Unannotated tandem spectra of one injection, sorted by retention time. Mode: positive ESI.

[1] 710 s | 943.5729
low abundance, <5%:
178.086 / 265.155
less abundant, 5-20%:
324.192 / 396.177 / 422.193 / 940.584
abundant, >20%:
194.081 / 282.181 / 438.187 / 943.575

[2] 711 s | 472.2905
less abundant, 5-20%:
121.028 / 178.086 / 282.279 / 302.171 / 470.293
abundant, >20%:
137.023 / 194.081 / 360.184 / 404.284 / 472.291

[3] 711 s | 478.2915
less abundant, 5-20%:
122.028 / 195.083 / 282.182 / 294.280 / 302.171 / 360.185
abundant, >20%:
137.023 / 194.081 / 410.283 / 478.291

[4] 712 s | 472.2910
less abundant, 5-20%:
121.028 / 178.086 / 282.280 / 302.171 / 470.294
abundant, >20%:
137.023 / 194.081 / 360.184 / 404.283 / 472.291

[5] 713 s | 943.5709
low abundance, <5%:
265.155 / 506.398
less abundant, 5-20%:
324.193 / 396.177 / 422.194 / 940.584
abundant, >20%:
194.081 / 282.182 / 438.187 / 943.576

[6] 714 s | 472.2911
less abundant, 5-20%:
121.028 / 178.086 / 282.280 / 302.170 / 438.187
abundant, >20%:
137.023 / 194.081 / 360.184 / 404.283 / 472.291

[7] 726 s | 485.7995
low abundance, <5%:
396.177
less abundant, 5-20%:
282.180 / 308.293 / 438.187
abundant, >20%:
137.023 / 194.081 / 360.183 / 417.291

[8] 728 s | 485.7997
low abundance, <5%:
313.272
less abundant, 5-20%:
282.181 / 308.295 / 438.187
abundant, >20%:
137.023 / 194.081 / 360.184 / 417.291

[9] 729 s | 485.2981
low abundance, <5%:
408.778
less abundant, 5-20%:
282.182 / 302.171 / 308.295 / 438.187
abundant, >20%:
137.023 / 194.081 / 360.185 / 417.291 / 485.299

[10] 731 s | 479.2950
less abundant, 5-20%:
282.181 / 296.295 / 360.185 / 411.291
abundant, >20%:
137.023 / 194.081 / 308.295 / 479.299

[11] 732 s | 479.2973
less abundant, 5-20%:
129.102 / 282.181 / 296.295 / 360.183 / 438.189
abundant, >20%:
137.023 / 194.081 / 308.295 / 411.290 / 479.298

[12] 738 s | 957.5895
low abundance, <5%:
265.154
less abundant, 5-20%:
194.081 / 324.192 / 396.176
abundant, >20%:
282.181 / 438.187 / 957.590

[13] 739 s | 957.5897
low abundance, <5%:
265.154
less abundant, 5-20%:
194.081 / 324.191 / 396.176
abundant, >20%:
282.181 / 438.186 / 957.589

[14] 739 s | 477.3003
low abundance, <5%:
308.294
less abundant, 5-20%:
282.181 / 296.294 / 302.171 / 402.777 / 438.187
abundant, >20%:
137.023 / 194.081 / 360.183 / 411.290

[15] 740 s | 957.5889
low abundance, <5%:
265.154 / 520.409
less abundant, 5-20%:
194.080 / 324.192 / 396.176
abundant, >20%:
282.181 / 438.186 / 957.588

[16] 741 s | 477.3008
low abundance, <5%:
146.165
less abundant, 5-20%:
282.181 / 296.294 / 302.171 / 402.777 / 438.187
abundant, >20%:
137.023 / 194.081 / 360.183 / 411.290

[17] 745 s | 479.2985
less abundant, 5-20%:
138.026 / 282.181 / 296.294 / 302.170 / 438.187
abundant, >20%:
137.023 / 194.081 / 360.183 / 411.290 / 479.297

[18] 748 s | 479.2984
less abundant, 5-20%:
282.182 / 296.296 / 302.171 / 349.285 / 438.187
abundant, >20%:
137.023 / 194.081 / 360.184 / 411.291 / 479.298

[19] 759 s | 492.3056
less abundant, 5-20%:
104.107 / 282.181 / 360.184 / 424.298 / 438.186
abundant, >20%:
137.023 / 194.081 / 322.310 / 492.306

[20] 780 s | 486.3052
less abundant, 5-20%:
282.181 / 310.310 / 360.184
abundant, >20%:
137.023 / 194.081 / 418.299 / 486.307

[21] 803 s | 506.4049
less abundant, 5-20%:
132.102
abundant, >20%:
104.107 / 506.405

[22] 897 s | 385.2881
low abundance, <5%:
81.069
less abundant, 5-20%:
93.069
abundant, >20%:
120.081 / 166.086 / 385.289

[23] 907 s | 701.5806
less abundant, 5-20%:
326.306 / 561.486
abundant, >20%:
348.288 / 376.282

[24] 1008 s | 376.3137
less abundant, 5-20%:
91.054 / 119.049 / 374.305
abundant, >20%:
136.075

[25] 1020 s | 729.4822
low abundance, <5%:
95.085 / 109.101
less abundant, 5-20%:
276.196 / 289.216 / 304.227 / 322.238 / 345.242 / 588.466
abundant, >20%:
220.170 / 729.483

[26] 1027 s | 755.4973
less abundant, 5-20%:
304.227 / 322.239 / 614.476
abundant, >20%:
220.169 / 755.496

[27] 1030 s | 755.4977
less abundant, 5-20%:
276.196 / 304.227 / 322.237 / 614.477
abundant, >20%:
220.169 / 755.493

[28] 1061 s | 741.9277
less abundant, 5-20%:
86.097 / 304.228 / 322.238 / 339.289 / 712.454 / 741.930
abundant, >20%:
220.170 / 265.253 / 602.479 / 603.534

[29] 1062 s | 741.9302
low abundance, <5%:
135.116
less abundant, 5-20%:
86.096 / 265.253 / 304.228 / 322.237 / 339.291 / 602.479 / 741.927
abundant, >20%:
220.170 / 603.533

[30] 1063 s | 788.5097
less abundant, 5-20%:
304.227 / 322.238 / 616.496 / 786.599
abundant, >20%:
184.073 / 220.170 / 788.506

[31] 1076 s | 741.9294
less abundant, 5-20%:
86.097 / 109.101 / 308.295 / 327.233 / 741.930
abundant, >20%:
265.253 / 289.217 / 345.243 / 601.482 / 603.534

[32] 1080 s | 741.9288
low abundance, <5%:
81.070 / 121.101
less abundant, 5-20%:
95.086 / 109.101 / 308.296
abundant, >20%:
265.253 / 289.216 / 345.243 / 601.484 / 603.535

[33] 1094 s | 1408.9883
less abundant, 5-20%:
575.504
abundant, >20%:
549.488 / 690.506 / 1408.985

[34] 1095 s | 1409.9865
abundant, >20%:
549.488 / 690.507

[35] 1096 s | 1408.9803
abundant, >20%:
549.488 / 690.506 / 1408.983

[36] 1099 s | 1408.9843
abundant, >20%:
549.487 / 690.504 / 1408.982

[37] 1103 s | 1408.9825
abundant, >20%:
549.489 / 690.508 / 1408.986

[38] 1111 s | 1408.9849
abundant, >20%:
549.488 / 690.505 / 1408.985

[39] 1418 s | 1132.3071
abundant, >20%:
86.096 / 256.164 / 284.197 / 376.223 / 595.348 / 630.865 / 687.409 / 772.459 / 829.005 / 1105.680

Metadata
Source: Alteromonas
Instrument: impact II
Sample: strain: Cnat-2-8; extract: Lyophilized; medium: agar
Title: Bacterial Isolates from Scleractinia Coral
